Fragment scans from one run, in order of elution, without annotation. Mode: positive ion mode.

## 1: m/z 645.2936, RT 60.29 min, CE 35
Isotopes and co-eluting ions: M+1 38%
ABUNDANT (20-100%)	613.336	614.394
LESS ABUNDANT (5-20%)	522.269
LOW ABUNDANCE (0-5%)	523.309	490.324	595.324	448.237	491.379	299.232	492.418	596.424	449.260	399.160	628.314	601.321	477.280	602.404	480.216	627.266	460.278

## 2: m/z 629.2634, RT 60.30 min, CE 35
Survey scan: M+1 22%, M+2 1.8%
ABUNDANT (20-100%)	585.285	611.263
LOW ABUNDANCE (0-5%)	299.217	287.201	606.942

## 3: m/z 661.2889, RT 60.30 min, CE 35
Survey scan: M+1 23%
ABUNDANT (20-100%)	629.409	643.251	538.194
LESS ABUNDANT (5-20%)	496.194	585.509	611.462	628.786	508.296	610.692	524.318
LOW ABUNDANCE (0-5%)	325.329	642.589	357.187	506.314	522.329	271.292	464.297	359.351	532.448	616.979	594.339	448.151

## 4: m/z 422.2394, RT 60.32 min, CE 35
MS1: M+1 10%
ABUNDANT (20-100%)	248.990	230.996
LESS ABUNDANT (5-20%)	387.115
LOW ABUNDANCE (0-5%)	213.045	126.969	369.341	266.147	376.296	379.270

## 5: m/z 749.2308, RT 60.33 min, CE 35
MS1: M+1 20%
ABUNDANT (20-100%)	271.066	519.129
LESS ABUNDANT (5-20%)	663.300
LOW ABUNDANCE (0-5%)	475.228	501.293	730.331	433.125	731.317	705.513	345.050	651.411	461.342

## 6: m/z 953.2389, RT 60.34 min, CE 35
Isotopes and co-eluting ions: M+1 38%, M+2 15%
ABUNDANT (20-100%)	934.550	395.342	935.600	327.370	307.365	796.010	771.022	551.444	661.434	772.731	559.708	788.970	607.112	705.108	818.626	890.544
LESS ABUNDANT (5-20%)	776.750	271.960

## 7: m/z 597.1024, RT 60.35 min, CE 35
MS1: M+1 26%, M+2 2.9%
ABUNDANT (20-100%)	553.228	433.211	579.278	578.579
LESS ABUNDANT (5-20%)	515.580	561.357	511.281	525.431	569.292	491.933	351.153	301.063	315.207	389.025	427.907	484.257	537.298	588.381	574.659	506.247	463.380	586.243

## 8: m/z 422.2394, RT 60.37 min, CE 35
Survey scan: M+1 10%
ABUNDANT (20-100%)	248.978	386.823
LESS ABUNDANT (5-20%)	230.991
LOW ABUNDANCE (0-5%)	404.312	403.380	127.009	212.985	368.130

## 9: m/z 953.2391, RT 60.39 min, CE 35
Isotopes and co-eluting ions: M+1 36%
ABUNDANT (20-100%)	395.277	668.356	934.669	917.151	425.236	920.284	935.703	932.756	860.710	829.645	520.010	433.363
LESS ABUNDANT (5-20%)	866.598	547.160

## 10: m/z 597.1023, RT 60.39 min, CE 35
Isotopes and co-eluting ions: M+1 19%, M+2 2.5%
ABUNDANT (20-100%)	433.211	553.118	579.359
LESS ABUNDANT (5-20%)	561.486	521.354	525.328	565.534	515.618	578.439	498.733	538.500	495.214	587.348	460.746	552.157	511.359	514.458	465.335	520.368	416.332	369.075	542.318

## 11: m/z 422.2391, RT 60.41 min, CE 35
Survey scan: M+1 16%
ABUNDANT (20-100%)	248.866	386.962
LESS ABUNDANT (5-20%)	230.955
LOW ABUNDANCE (0-5%)	386.281	126.928	403.931	212.879	404.669	265.724

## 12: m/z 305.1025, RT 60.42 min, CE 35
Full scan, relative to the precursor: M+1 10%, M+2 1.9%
ABUNDANT (20-100%)	202.977
LOW ABUNDANCE (0-5%)	287.248

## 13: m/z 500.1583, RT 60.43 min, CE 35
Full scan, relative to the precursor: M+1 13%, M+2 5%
ABUNDANT (20-100%)	481.402	327.338	482.417	453.972	267.259	423.196	467.433	354.321	441.497	463.436	229.174	490.827	464.415	473.377
LESS ABUNDANT (5-20%)	439.162	313.332	192.905	419.925	440.791

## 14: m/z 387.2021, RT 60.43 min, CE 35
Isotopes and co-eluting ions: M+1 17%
ABUNDANT (20-100%)	369.335	341.379
LESS ABUNDANT (5-20%)	357.327	328.276	305.076	343.207	238.127	330.897	322.937	345.963	360.313	326.157	327.141	313.260	207.098	329.106
LOW ABUNDANCE (0-5%)	219.227	143.174	342.211	348.803	311.296	354.259

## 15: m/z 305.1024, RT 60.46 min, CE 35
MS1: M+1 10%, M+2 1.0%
ABUNDANT (20-100%)	202.967
LOW ABUNDANCE (0-5%)	287.150

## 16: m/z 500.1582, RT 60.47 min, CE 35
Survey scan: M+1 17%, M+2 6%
ABUNDANT (20-100%)	482.419	458.900	454.007	339.375	428.666	468.517	265.246	260.222
LESS ABUNDANT (5-20%)	473.255	327.997	478.053

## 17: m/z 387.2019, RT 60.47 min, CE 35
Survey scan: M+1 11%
ABUNDANT (20-100%)	369.224	351.231	342.250
LESS ABUNDANT (5-20%)	366.262	329.154	135.126	381.037	367.092	285.018	167.072	335.270	259.248	237.240	370.270	315.218	372.899	319.265	359.708	254.154	158.063
LOW ABUNDANCE (0-5%)	345.938	279.092

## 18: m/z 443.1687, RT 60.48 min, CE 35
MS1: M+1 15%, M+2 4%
ABUNDANT (20-100%)	425.388	399.155
LESS ABUNDANT (5-20%)	400.175	204.165	407.354	427.154	339.373	424.279	158.907	257.056	419.292	355.162	194.028	237.872	428.466
LOW ABUNDANCE (0-5%)	289.302

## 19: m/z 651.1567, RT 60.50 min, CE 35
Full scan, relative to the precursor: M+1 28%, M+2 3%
ABUNDANT (20-100%)	271.090	519.141	520.226	272.117
LOW ABUNDANCE (0-5%)	433.112	565.061	475.117	566.047	434.127	403.308	633.289	476.148	634.175	607.270

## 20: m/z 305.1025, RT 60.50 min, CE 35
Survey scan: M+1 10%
ABUNDANT (20-100%)	202.997
LOW ABUNDANCE (0-5%)	287.230

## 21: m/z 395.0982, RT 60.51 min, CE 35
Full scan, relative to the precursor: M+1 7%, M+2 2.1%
ABUNDANT (20-100%)	146.977	377.263
LESS ABUNDANT (5-20%)	291.221	335.392	376.348	167.092	253.224	231.051
LOW ABUNDANCE (0-5%)	118.932	165.016	126.989	213.025	255.169	273.052

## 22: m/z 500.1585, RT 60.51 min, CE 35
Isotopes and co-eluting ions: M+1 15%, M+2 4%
ABUNDANT (20-100%)	453.986	482.187	481.321	474.353	410.480	456.993	484.230	414.370	364.088	387.301	404.141	455.443
LESS ABUNDANT (5-20%)	441.184	456.189	465.143	267.085	340.719	349.112

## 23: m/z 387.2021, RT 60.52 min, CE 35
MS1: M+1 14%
ABUNDANT (20-100%)	369.256	341.003	327.156	346.110
LESS ABUNDANT (5-20%)	275.222	328.237	133.110	342.913	351.372	277.242	311.373	207.033	355.372	377.811	379.019	279.239	270.309	317.346	211.164	337.360	162.827	258.225

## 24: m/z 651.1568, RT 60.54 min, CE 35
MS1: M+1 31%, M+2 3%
ABUNDANT (20-100%)	271.090	519.157	520.149	272.137
LESS ABUNDANT (5-20%)	565.067
LOW ABUNDANCE (0-5%)	433.204	475.077	403.277	476.205	633.350	566.136	634.178	434.251	502.224

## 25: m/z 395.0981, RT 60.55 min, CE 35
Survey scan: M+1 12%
ABUNDANT (20-100%)	147.006	377.327
LESS ABUNDANT (5-20%)	291.137	231.105	335.334	167.053
LOW ABUNDANCE (0-5%)	165.020	119.062	253.313	127.008	273.169	213.002

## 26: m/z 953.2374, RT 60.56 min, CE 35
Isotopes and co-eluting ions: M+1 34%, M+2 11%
ABUNDANT (20-100%)	852.943	805.357	907.725	807.339	899.359	519.070	410.432	686.953	869.199	851.589

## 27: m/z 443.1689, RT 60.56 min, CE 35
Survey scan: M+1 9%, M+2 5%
ABUNDANT (20-100%)	425.333	399.142	401.390	368.972	355.388	407.342	316.349
LESS ABUNDANT (5-20%)	382.783	255.232	359.339	292.285	327.322	364.945	284.125	165.132	210.924	253.170	429.020	352.280	202.824	317.074

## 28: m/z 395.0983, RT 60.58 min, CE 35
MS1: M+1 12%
ABUNDANT (20-100%)	147.021	377.272
LESS ABUNDANT (5-20%)	291.148	335.336	231.072
LOW ABUNDANCE (0-5%)	376.188	165.000	118.987	253.273	126.919	167.165	359.304	187.199	292.112

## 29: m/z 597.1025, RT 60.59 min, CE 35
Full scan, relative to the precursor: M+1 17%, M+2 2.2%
ABUNDANT (20-100%)	433.130	553.102	579.387	525.282	578.290	484.340	302.176
LESS ABUNDANT (5-20%)	550.797	301.299	511.406	560.613	515.424	384.258	441.813	388.771	575.061	329.296	431.766	551.478	587.300	548.497	393.427

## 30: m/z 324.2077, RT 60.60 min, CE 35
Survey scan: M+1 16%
ABUNDANT (20-100%)	268.117
LOW ABUNDANCE (0-5%)	212.121	306.307

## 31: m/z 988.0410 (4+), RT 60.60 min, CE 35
ABUNDANT (20-100%)	1067.377	1116.842	904.955	1201.882	908.956	1356.598	859.280
LESS ABUNDANT (5-20%)	826.537	774.400	1238.751	937.648	679.565	909.615	1173.294	802.991	891.396	793.918	1121.598	1027.667	1526.096
LOW ABUNDANCE (0-5%)	962.085	1173.959

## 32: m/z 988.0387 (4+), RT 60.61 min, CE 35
ABUNDANT (20-100%)	1067.952	1201.972	904.858	1116.930	1067.199	1173.526	909.080	1356.628	859.349	1238.467	826.478
LESS ABUNDANT (5-20%)	802.872	774.302	1117.916	1203.010	1139.580	1070.109	860.126	1357.352	909.810	1174.485	774.931

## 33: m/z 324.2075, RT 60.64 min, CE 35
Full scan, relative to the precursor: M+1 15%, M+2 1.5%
ABUNDANT (20-100%)	268.183
LOW ABUNDANCE (0-5%)	212.125	306.142

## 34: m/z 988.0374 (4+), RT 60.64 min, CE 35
ABUNDANT (20-100%)	1067.078	1067.729	908.965	1173.318	1117.329	1116.658	1202.176	1356.383	970.228	826.271	904.827	1201.502	619.852	859.341	1118.888
LESS ABUNDANT (5-20%)	1239.587	697.427	1238.615	1251.579	803.085	774.268	1357.147

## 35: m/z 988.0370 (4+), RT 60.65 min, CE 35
ABUNDANT (20-100%)	1116.916	1067.352	904.860	1202.383	1356.621	908.897	859.316	1201.684	1068.158	1238.678
LESS ABUNDANT (5-20%)	909.589	1239.704	826.341	1173.256	1251.700	975.443	774.814	619.921	802.864	970.214	1357.336	1069.727

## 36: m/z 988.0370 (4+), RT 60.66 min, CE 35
ABUNDANT (20-100%)	1067.293	1116.715	908.925	826.528	1201.652	904.693	970.075	1203.063
LESS ABUNDANT (5-20%)	1173.069	519.169	774.372	1008.681	664.239	859.619	705.776	1406.432	659.036	1356.538	969.088	1147.584	1215.637	927.604

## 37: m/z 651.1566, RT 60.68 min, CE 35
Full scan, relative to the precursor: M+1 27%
ABUNDANT (20-100%)	271.154	519.253
LESS ABUNDANT (5-20%)	565.199
LOW ABUNDANCE (0-5%)	433.139	475.230	403.233	501.050	633.144	313.253

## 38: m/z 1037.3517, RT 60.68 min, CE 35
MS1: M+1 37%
ABUNDANT (20-100%)	881.286	519.240	863.172
LESS ABUNDANT (5-20%)	845.236	633.281
LOW ABUNDANCE (0-5%)	597.364	561.173	1018.780	951.404	899.386	1019.433	992.278	882.198	313.164	574.740	1005.730	800.956	378.902	777.119	1000.729	794.586	603.129

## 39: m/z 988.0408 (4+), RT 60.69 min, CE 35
ABUNDANT (20-100%)	1067.353	1116.812	1201.950	909.019	1356.725	859.538
LESS ABUNDANT (5-20%)	826.414	774.612	970.352	1069.885	1238.473	1202.709	843.953	1068.220	904.785	802.766	1173.232	1308.052	994.001	725.056	975.776	679.631

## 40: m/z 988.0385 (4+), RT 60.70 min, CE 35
ABUNDANT (20-100%)	1067.373	1201.682	904.590	1116.845	969.229	970.137
LESS ABUNDANT (5-20%)	970.761	774.266	859.372	1220.479	1026.730	1239.788	644.591	908.902	1172.051	905.254	826.577	934.355	784.849	918.432	993.659	953.594

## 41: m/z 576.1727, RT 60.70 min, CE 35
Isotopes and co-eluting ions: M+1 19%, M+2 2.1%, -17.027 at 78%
ABUNDANT (20-100%)	557.389	395.141	558.271
LESS ABUNDANT (5-20%)	538.343	271.077	407.277	494.268	495.146	530.343	426.498	224.873	459.517	536.013	529.169	383.315	391.169	346.361	419.775	486.383	541.178	554.674	566.487

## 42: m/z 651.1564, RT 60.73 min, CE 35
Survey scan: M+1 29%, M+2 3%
ABUNDANT (20-100%)	271.088	519.154
LESS ABUNDANT (5-20%)	565.233	433.159
LOW ABUNDANCE (0-5%)	475.241	403.217	501.118	633.173

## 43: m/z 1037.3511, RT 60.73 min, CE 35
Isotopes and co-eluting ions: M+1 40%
ABUNDANT (20-100%)	881.279	519.184
LESS ABUNDANT (5-20%)	863.313	845.168
LOW ABUNDANCE (0-5%)	1019.211	891.642	633.334	579.399	899.181	597.408	615.398	681.361	827.520	826.898	507.347	862.517

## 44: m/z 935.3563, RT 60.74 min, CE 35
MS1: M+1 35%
ABUNDANT (20-100%)	519.190	271.093	917.449
LESS ABUNDANT (5-20%)	687.527	313.234	669.282
LOW ABUNDANCE (0-5%)	475.121	572.365	703.175	433.330	561.182	267.196	813.400	902.156	543.554	601.117	916.498	777.677	363.105	290.953	379.212	393.244

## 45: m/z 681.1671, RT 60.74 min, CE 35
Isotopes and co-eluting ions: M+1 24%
ABUNDANT (20-100%)	301.083	549.123
LESS ABUNDANT (5-20%)	286.168	595.137	662.361	463.067
LOW ABUNDANCE (0-5%)	663.455	505.227	258.070	433.289	634.901

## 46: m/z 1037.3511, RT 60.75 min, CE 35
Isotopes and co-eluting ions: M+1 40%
ABUNDANT (20-100%)	882.199	881.298	519.218	864.268
LESS ABUNDANT (5-20%)	520.303	863.216	634.123	845.202	900.082	846.243
LOW ABUNDANCE (0-5%)	313.176	675.325	810.207	615.242	729.697	743.970	1019.588	598.350	705.191	483.868	596.698	1000.283

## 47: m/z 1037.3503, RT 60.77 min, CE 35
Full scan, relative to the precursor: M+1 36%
ABUNDANT (20-100%)	881.269	519.180
LESS ABUNDANT (5-20%)	863.313	845.241
LOW ABUNDANCE (0-5%)	633.316	899.279	807.533	543.428	827.325	1019.212	657.464	615.125	570.761	597.317	709.359

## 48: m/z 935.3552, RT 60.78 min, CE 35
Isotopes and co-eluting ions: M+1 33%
ABUNDANT (20-100%)	519.162	271.088
LESS ABUNDANT (5-20%)	917.389	669.395	433.156	687.239
LOW ABUNDANCE (0-5%)	475.181	313.220	651.164	916.727	841.919	501.218	349.332

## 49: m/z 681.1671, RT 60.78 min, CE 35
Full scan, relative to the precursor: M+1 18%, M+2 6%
ABUNDANT (20-100%)	301.181	549.249
LESS ABUNDANT (5-20%)	286.154	595.053
LOW ABUNDANCE (0-5%)	463.139	663.243	662.284	505.176	258.069	433.210	648.473	649.170	636.689

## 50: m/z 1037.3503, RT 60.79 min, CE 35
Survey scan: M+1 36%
ABUNDANT (20-100%)	881.240	882.254	519.181
LESS ABUNDANT (5-20%)	520.092	863.168	1019.650	864.258	561.022
LOW ABUNDANCE (0-5%)	845.340	756.807	580.327	379.246	433.238	448.986	1020.434	711.225	870.138	368.111	597.338	367.157	633.381

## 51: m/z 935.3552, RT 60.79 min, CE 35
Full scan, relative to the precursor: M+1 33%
ABUNDANT (20-100%)	519.143	271.146	917.395
LESS ABUNDANT (5-20%)	520.229	687.295	433.219	918.335	669.498
LOW ABUNDANCE (0-5%)	272.222	313.151	501.359	475.108	611.305	364.441	651.488	899.405	561.159	670.538	688.216	900.248	774.093	629.352

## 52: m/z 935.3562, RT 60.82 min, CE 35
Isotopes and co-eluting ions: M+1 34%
ABUNDANT (20-100%)	519.236	271.121	917.348
LESS ABUNDANT (5-20%)	687.287	669.292
LOW ABUNDANCE (0-5%)	432.992	651.274	852.797	501.276

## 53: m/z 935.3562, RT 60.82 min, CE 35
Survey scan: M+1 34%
ABUNDANT (20-100%)	519.114	271.163	917.308
LESS ABUNDANT (5-20%)	520.286	687.447	918.427	433.138	669.481
LOW ABUNDANCE (0-5%)	272.155	313.165	899.484	475.238	688.227	670.402	501.111	561.278	900.372	849.251	363.282	337.238

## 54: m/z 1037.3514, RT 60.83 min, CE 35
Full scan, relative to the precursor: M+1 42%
ABUNDANT (20-100%)	881.217	882.220	519.131
LESS ABUNDANT (5-20%)	863.374	520.218	845.272	864.278	633.381	634.304	1019.065
LOW ABUNDANCE (0-5%)	828.082	984.764	434.151	1020.345	899.362	561.466	616.582	900.086	597.564	830.203	1004.219	621.451

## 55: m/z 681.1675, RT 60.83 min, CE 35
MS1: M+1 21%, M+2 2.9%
ABUNDANT (20-100%)	301.132	549.231
LESS ABUNDANT (5-20%)	286.184	595.148	662.324
LOW ABUNDANCE (0-5%)	663.144	505.231	258.225	463.246	586.225

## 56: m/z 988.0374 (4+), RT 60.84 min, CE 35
ABUNDANT (20-100%)	1067.438	1116.947	1201.912	904.858	909.130	1356.934	970.308	859.547	1068.355	1173.320
LESS ABUNDANT (5-20%)	1238.719	1239.484	725.221	1356.187	1202.835	619.838	910.092	1251.627	937.898	668.155	791.462	774.309

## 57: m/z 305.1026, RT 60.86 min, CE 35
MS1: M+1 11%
ABUNDANT (20-100%)	203.007
LOW ABUNDANCE (0-5%)	287.245

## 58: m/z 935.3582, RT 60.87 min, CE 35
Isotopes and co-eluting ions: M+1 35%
ABUNDANT (20-100%)	519.162	271.159
LESS ABUNDANT (5-20%)	917.299	520.284	433.035	669.321	918.257	687.356	272.131
LOW ABUNDANCE (0-5%)	688.364	899.186	651.373	501.160	475.248	403.084	900.272	313.236	629.418

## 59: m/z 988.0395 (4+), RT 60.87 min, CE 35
ABUNDANT (20-100%)	970.249	1067.325	1201.858	1116.957	1356.200
LESS ABUNDANT (5-20%)	908.891	904.570	1220.766	944.605	1240.339	782.477	1058.151	859.566	850.146	952.519	1468.504	1356.910
LOW ABUNDANCE (0-5%)	631.169	886.325	951.406	900.079	1139.870

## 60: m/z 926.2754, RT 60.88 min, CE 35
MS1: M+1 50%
ABUNDANT (20-100%)	519.168	678.304
LESS ABUNDANT (5-20%)	908.217	271.115	660.279	372.212	720.226
LOW ABUNDANCE (0-5%)	349.323	572.204	789.566	859.274	561.014	881.402	615.403	281.052	312.788	367.169	501.271	583.466	519.775	550.281	638.239

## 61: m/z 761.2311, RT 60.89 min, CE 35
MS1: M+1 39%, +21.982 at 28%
ABUNDANT (20-100%)	271.063	519.250
LESS ABUNDANT (5-20%)	675.086	433.280	742.448	475.158
LOW ABUNDANCE (0-5%)	513.353	749.062	597.262	743.321	637.846	599.210	714.791	385.317	641.680	744.493	666.998	580.473	587.574	343.319	706.377

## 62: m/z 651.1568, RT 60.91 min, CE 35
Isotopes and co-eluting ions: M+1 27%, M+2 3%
ABUNDANT (20-100%)	271.094	519.149	272.192	520.114
LESS ABUNDANT (5-20%)	565.193
LOW ABUNDANCE (0-5%)	433.173	475.121	566.132	633.285	434.041	403.186	476.255	634.209	502.159

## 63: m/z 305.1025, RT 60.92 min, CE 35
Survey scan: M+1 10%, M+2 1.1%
ABUNDANT (20-100%)	202.991

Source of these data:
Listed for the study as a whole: Petroselinum crispum, blank sample
Mass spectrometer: LTQ-FT (Thermo Fisher Scientific)
This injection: tissue: shoot; cultivar: Paramount; treatment: cultivation shelf grown; organism: Petroselinum crispum
Dataset: LC-MS analysis of parsley
